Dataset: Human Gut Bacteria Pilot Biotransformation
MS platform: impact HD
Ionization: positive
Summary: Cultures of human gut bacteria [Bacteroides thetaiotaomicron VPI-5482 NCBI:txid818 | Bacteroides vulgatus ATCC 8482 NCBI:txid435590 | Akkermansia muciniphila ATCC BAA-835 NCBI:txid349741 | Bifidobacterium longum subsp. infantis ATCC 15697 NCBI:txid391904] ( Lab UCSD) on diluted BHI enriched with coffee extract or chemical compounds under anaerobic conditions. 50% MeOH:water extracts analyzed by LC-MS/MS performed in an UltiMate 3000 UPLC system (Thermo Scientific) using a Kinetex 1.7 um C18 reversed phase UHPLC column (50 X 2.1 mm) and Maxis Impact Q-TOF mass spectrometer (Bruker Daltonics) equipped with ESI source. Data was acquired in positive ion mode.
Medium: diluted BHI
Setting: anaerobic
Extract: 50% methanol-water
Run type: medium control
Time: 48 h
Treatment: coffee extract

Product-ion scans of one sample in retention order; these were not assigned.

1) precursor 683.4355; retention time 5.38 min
mz = 683.437, 228.960, 519.261, 172.949, 120.945
INTENSITY = 100, 9, 6, 5, 5

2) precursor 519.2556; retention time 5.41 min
mz = 519.257, 517.367, 104.945, 128.913, 186.962, 313.182
INTENSITY = 100, 11, 6, 5, 3, 3

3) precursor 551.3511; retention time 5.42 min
mz = 363.159, 551.354, 307.092, 419.227, 364.163, 251.024, 475.292, 128.914, 308.096, 420.233, 78.971
INTENSITY = 100, 51, 37, 24, 17, 12, 10, 6, 6, 5, 3

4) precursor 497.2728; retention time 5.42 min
mz = 497.271, 441.206, 104.948, 209.916, 437.211
INTENSITY = 100, 19, 18, 5, 5

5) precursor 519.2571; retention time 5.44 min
mz = 519.257, 517.365, 128.912, 186.965, 251.123, 104.947
INTENSITY = 100, 29, 3, 2, 2, 1

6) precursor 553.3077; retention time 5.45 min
mz = 363.159, 307.092, 419.228, 251.024, 364.162, 551.356, 308.096, 420.228, 365.166, 228.961, 252.027, 475.297, 476.294
INTENSITY = 100, 48, 23, 20, 17, 14, 11, 9, 5, 4, 4, 3, 2

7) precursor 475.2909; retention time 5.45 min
mz = 473.338, 363.161, 251.024, 307.093, 252.026, 364.163, 308.092, 107.921, 128.913, 419.227, 104.946
INTENSITY = 100, 73, 64, 56, 10, 9, 7, 7, 6, 6, 4

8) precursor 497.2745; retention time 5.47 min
mz = 497.273, 441.206, 442.213, 128.912, 308.090, 443.216
INTENSITY = 100, 27, 7, 5, 4, 3

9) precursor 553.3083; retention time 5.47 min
mz = 363.159, 307.091, 364.163, 251.025, 419.224, 551.353, 308.094, 420.230, 475.289, 550.628, 421.233, 304.956, 365.165
INTENSITY = 100, 39, 24, 23, 19, 13, 8, 7, 5, 3, 2, 2, 2

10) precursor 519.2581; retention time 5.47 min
mz = 519.258, 517.368, 104.948, 128.912, 186.965, 503.226
INTENSITY = 100, 36, 3, 2, 1, 1

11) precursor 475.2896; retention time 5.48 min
mz = 473.339, 363.160, 307.092, 251.023, 364.162, 308.095, 419.220, 252.030, 147.079
INTENSITY = 100, 39, 38, 36, 8, 7, 6, 5, 2

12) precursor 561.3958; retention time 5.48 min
mz = 561.393, 519.263, 520.265, 228.958, 559.525, 128.912, 330.226
INTENSITY = 100, 19, 15, 14, 7, 6, 5

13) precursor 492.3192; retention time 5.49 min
mz = 363.162, 307.092, 364.163, 419.228, 251.022, 441.212, 308.099, 420.221, 252.030, 475.306, 134.963
INTENSITY = 100, 52, 32, 27, 24, 9, 7, 6, 4, 4, 3

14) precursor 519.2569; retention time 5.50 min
mz = 519.258, 517.365, 104.945, 186.968, 337.095, 363.163
INTENSITY = 100, 11, 2, 2, 1, 1

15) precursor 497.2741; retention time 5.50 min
mz = 497.274, 441.207, 442.212, 186.963, 365.158, 104.947, 189.940, 385.138, 195.061, 128.912
INTENSITY = 100, 32, 7, 5, 5, 4, 3, 3, 3, 3

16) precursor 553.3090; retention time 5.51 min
mz = 363.160, 307.093, 419.226, 364.163, 251.023, 308.095, 475.293, 551.355, 365.166, 420.232
INTENSITY = 100, 47, 26, 21, 14, 9, 8, 5, 3, 2

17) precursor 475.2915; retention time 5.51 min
mz = 307.093, 363.160, 251.026, 473.340, 364.163, 308.095, 252.030, 118.929, 177.061, 136.935, 244.098
INTENSITY = 100, 89, 85, 64, 20, 15, 13, 7, 4, 4, 4

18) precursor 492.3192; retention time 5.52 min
mz = 363.160, 307.091, 251.026, 364.162, 419.227, 308.095, 420.228, 441.211, 104.946, 475.298, 162.016, 421.236, 184.858
INTENSITY = 100, 60, 27, 26, 22, 15, 10, 4, 4, 4, 3, 3, 2

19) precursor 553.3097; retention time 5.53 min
mz = 363.159, 307.093, 419.226, 364.162, 251.024, 475.293, 308.097, 420.228, 252.026
INTENSITY = 100, 52, 28, 23, 19, 9, 8, 6, 3

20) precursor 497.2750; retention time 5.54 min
mz = 497.274, 441.208, 442.215, 364.162, 385.141, 365.160, 251.031
INTENSITY = 100, 21, 7, 5, 3, 2, 1

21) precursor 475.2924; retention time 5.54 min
mz = 307.092, 363.159, 251.025, 473.338, 364.162, 308.096, 252.028, 419.223, 253.032, 309.094, 365.166, 228.951, 99.036, 44.984
INTENSITY = 100, 86, 84, 33, 19, 14, 8, 6, 3, 3, 3, 3, 2, 2

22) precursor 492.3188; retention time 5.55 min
mz = 363.159, 307.093, 251.024, 364.164, 419.227, 308.095, 420.230, 441.209, 475.289, 365.163, 476.294, 252.027, 104.946, 381.178, 128.911
INTENSITY = 100, 61, 32, 24, 20, 9, 9, 5, 3, 3, 3, 3, 2, 2, 2

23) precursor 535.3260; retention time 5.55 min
mz = 497.274, 363.161, 307.092, 419.224, 364.164, 251.024, 441.209, 498.279, 420.231, 308.099, 475.292, 365.163, 427.784, 228.957, 515.290
INTENSITY = 100, 93, 41, 23, 20, 16, 15, 14, 11, 5, 4, 4, 4, 4, 2

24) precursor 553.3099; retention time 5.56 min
mz = 363.160, 307.092, 419.226, 364.164, 251.024, 308.096, 420.229, 475.290, 365.165, 252.028, 476.293
INTENSITY = 100, 47, 24, 22, 18, 10, 7, 5, 3, 2, 2

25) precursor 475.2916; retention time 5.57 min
mz = 307.092, 363.160, 251.024, 364.165, 473.340, 308.097, 252.026, 419.225, 147.080, 269.036
INTENSITY = 100, 94, 89, 25, 18, 17, 8, 6, 5, 2

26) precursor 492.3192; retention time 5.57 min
mz = 363.160, 307.092, 251.024, 419.225, 364.162, 308.096, 441.209, 475.292, 252.029, 420.226, 365.165
INTENSITY = 100, 73, 34, 25, 22, 18, 7, 6, 5, 5, 3

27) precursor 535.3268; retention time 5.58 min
mz = 497.275, 363.161, 307.093, 498.279, 419.227, 441.209, 251.025, 364.164, 308.095, 420.224, 442.213, 475.286, 252.028, 204.913, 175.001, 282.261, 365.165, 499.278
INTENSITY = 100, 93, 60, 24, 22, 20, 16, 14, 8, 5, 4, 3, 3, 2, 2, 2, 2, 2

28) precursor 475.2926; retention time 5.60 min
mz = 307.093, 251.023, 363.160, 364.165, 308.094, 473.335, 252.028, 419.222, 147.080, 174.984, 228.959, 365.168, 381.178, 325.106, 128.916, 169.056
INTENSITY = 100, 75, 64, 17, 15, 14, 9, 7, 5, 3, 3, 3, 2, 2, 2, 2

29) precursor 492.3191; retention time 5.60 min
mz = 363.161, 307.092, 251.024, 419.228, 364.163, 308.097, 420.229, 365.168, 252.031, 186.965, 309.094, 475.289, 104.946, 441.209, 476.296
INTENSITY = 100, 63, 34, 29, 26, 14, 9, 5, 4, 4, 4, 4, 3, 3, 2

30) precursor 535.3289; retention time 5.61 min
mz = 497.273, 363.160, 307.092, 364.163, 419.226, 498.273, 251.023, 441.207, 308.094, 228.958, 442.205, 420.227, 64.919, 515.288
INTENSITY = 100, 87, 52, 23, 21, 20, 15, 15, 12, 9, 5, 5, 4, 4

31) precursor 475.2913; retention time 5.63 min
mz = 363.160, 251.026, 307.095, 252.027, 308.096, 364.163, 128.912, 181.056, 233.139, 473.348
INTENSITY = 100, 95, 73, 19, 18, 13, 6, 5, 5, 5

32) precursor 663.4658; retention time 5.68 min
mz = 663.467, 519.260, 186.964, 228.961, 520.257, 104.950, 107.920, 268.978, 269.845
INTENSITY = 100, 12, 6, 6, 5, 4, 4, 4, 4

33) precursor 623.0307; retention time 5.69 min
mz = 623.032, 540.003, 620.443, 477.983, 558.011, 475.986, 455.981, 393.957, 619.443, 415.964, 621.444, 331.938, 541.003, 413.962, 228.961, 351.946, 289.923, 542.006, 128.912, 252.914, 457.974, 309.930, 494.005
INTENSITY = 100, 85, 34, 26, 23, 22, 16, 14, 14, 13, 12, 11, 8, 8, 7, 5, 5, 4, 4, 4, 4, 4, 4

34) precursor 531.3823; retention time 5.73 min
mz = 531.382, 363.159, 307.095, 104.948, 186.966, 80.897
INTENSITY = 100, 18, 10, 7, 5, 4

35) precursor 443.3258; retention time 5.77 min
mz = 443.327, 186.962, 140.029, 179.075
INTENSITY = 100, 5, 4, 4

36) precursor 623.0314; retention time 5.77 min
mz = 623.029, 540.001, 477.981, 558.012, 475.987, 455.980, 393.957, 620.444, 619.432, 228.958, 415.964, 413.967, 541.003, 351.945, 291.921, 289.921, 331.938, 373.956, 184.858, 457.976
INTENSITY = 100, 97, 35, 33, 21, 17, 17, 17, 15, 15, 13, 12, 9, 9, 7, 6, 6, 5, 5, 5

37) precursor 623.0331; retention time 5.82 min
mz = 623.032, 540.003, 477.983, 558.011, 475.989, 455.980, 415.966, 413.968, 393.957, 541.002, 228.958, 331.937, 478.988, 496.010, 245.919, 289.926, 373.947
INTENSITY = 100, 81, 25, 25, 14, 14, 13, 12, 12, 9, 7, 6, 5, 5, 5, 5, 4

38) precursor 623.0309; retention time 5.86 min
mz = 623.033, 540.003, 477.981, 558.017, 475.984, 393.959, 455.981, 228.960, 415.965, 413.969, 331.940, 541.008, 416.965, 478.989, 351.944, 289.922, 269.914, 329.942
INTENSITY = 100, 82, 28, 22, 21, 16, 15, 10, 9, 8, 8, 7, 6, 6, 5, 5, 5, 4

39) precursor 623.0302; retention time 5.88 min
mz = 623.032, 540.002, 558.012, 477.985, 455.982, 475.986, 393.958, 331.936, 415.960, 351.947, 289.928, 541.007, 413.966, 353.945, 228.958, 329.946, 602.023, 416.962, 268.974, 559.019, 248.959, 352.927, 186.966, 456.982, 291.923
INTENSITY = 100, 88, 30, 23, 18, 17, 15, 14, 10, 9, 8, 8, 6, 6, 6, 4, 4, 4, 4, 4, 4, 4, 4, 4, 4

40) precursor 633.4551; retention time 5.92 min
mz = 633.457, 184.857, 519.263, 337.090, 244.930, 185.858
INTENSITY = 100, 10, 7, 7, 5, 4
